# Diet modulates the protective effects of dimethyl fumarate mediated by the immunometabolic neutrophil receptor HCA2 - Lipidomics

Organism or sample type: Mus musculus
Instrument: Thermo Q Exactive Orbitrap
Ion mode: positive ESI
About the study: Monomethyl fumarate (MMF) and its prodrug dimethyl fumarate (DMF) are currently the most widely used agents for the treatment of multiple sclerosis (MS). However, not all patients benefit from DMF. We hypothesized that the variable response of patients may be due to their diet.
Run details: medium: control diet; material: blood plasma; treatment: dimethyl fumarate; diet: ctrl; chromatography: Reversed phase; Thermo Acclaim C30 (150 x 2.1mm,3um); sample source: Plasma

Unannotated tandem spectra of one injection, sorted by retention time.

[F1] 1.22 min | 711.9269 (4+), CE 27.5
productMz:261.132; height:50
productMz:305.158; height:65
productMz:349.184; height:68
productMz:393.212; height:61
productMz:437.236; height:71
productMz:481.263; height:83
productMz:525.294; height:76
productMz:1113.620; height:65
productMz:1156.645; height:48
productMz:1157.637; height:65
productMz:1201.671; height:100
productMz:1245.699; height:98
productMz:1246.700; height:48
productMz:1289.727; height:93

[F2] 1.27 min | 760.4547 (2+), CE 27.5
productMz:111.042; height:3
productMz:131.068; height:3
productMz:133.084; height:37
productMz:155.068; height:3
productMz:164.533; height:6
productMz:164.644; height:7
productMz:177.113; height:11
productMz:239.150; height:3
productMz:283.176; height:3
productMz:327.199; height:2
productMz:1479.798; height:19
productMz:1480.801; height:91
productMz:1481.801; height:100
productMz:1482.804; height:20

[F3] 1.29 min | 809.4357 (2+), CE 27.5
productMz:809.446; height:100
productMz:1595.901; height:2

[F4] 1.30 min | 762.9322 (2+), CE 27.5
productMz:133.086; height:100
productMz:349.185; height:20
productMz:393.210; height:27
productMz:437.237; height:28
productMz:481.263; height:37
productMz:525.290; height:42
productMz:569.315; height:31
productMz:1124.616; height:37
productMz:1125.121; height:46
productMz:1199.666; height:26
productMz:1243.689; height:37
productMz:1287.719; height:44
productMz:1331.745; height:39
productMz:1375.763; height:29

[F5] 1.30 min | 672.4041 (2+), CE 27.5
productMz:95.050; height:5
productMz:111.045; height:7
productMz:113.060; height:4
productMz:131.071; height:5
productMz:133.086; height:72
productMz:144.968; height:5
productMz:145.079; height:6
productMz:155.070; height:6
productMz:177.113; height:18
productMz:195.124; height:5
productMz:1303.690; height:20
productMz:1304.694; height:84
productMz:1305.695; height:100
productMz:1306.697; height:17

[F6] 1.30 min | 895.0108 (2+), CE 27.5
productMz:133.086; height:23
productMz:525.289; height:11
productMz:569.315; height:13
productMz:613.341; height:11
productMz:1322.742; height:83
productMz:1323.236; height:100
productMz:1323.721; height:32
productMz:1463.831; height:13
productMz:1507.847; height:11
productMz:1551.885; height:13
productMz:1595.887; height:12
productMz:1749.984; height:25
productMz:1750.987; height:40
productMz:1752.019; height:12

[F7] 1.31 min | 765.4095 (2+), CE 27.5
productMz:765.419; height:100
productMz:1507.851; height:3

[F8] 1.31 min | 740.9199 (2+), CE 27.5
productMz:133.086; height:100
productMz:177.113; height:20
productMz:349.184; height:25
productMz:393.211; height:26
productMz:437.236; height:34
productMz:481.263; height:35
productMz:525.290; height:33
productMz:569.316; height:24
productMz:1111.608; height:22
productMz:1155.642; height:24
productMz:1199.663; height:35
productMz:1243.688; height:45
productMz:1287.717; height:37
productMz:1331.743; height:27

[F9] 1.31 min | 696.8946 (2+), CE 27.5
productMz:133.086; height:100
productMz:177.112; height:17
productMz:305.158; height:17
productMz:349.184; height:21
productMz:393.210; height:25
productMz:437.237; height:28
productMz:481.264; height:32
productMz:525.289; height:25
productMz:569.316; height:15
productMz:1067.585; height:19
productMz:1111.609; height:28
productMz:1155.638; height:34
productMz:1199.664; height:38
productMz:1243.692; height:28

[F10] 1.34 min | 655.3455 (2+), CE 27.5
productMz:133.086; height:2
productMz:655.353; height:100
productMz:963.542; height:1
productMz:964.042; height:1
productMz:1287.717; height:4
productMz:1288.721; height:1

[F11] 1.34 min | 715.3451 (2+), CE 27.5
productMz:154.637; height:8
productMz:715.350; height:28
productMz:1391.745; height:100
productMz:1392.740; height:19

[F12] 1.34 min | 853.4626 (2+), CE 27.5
productMz:853.472; height:100
productMz:1683.956; height:2
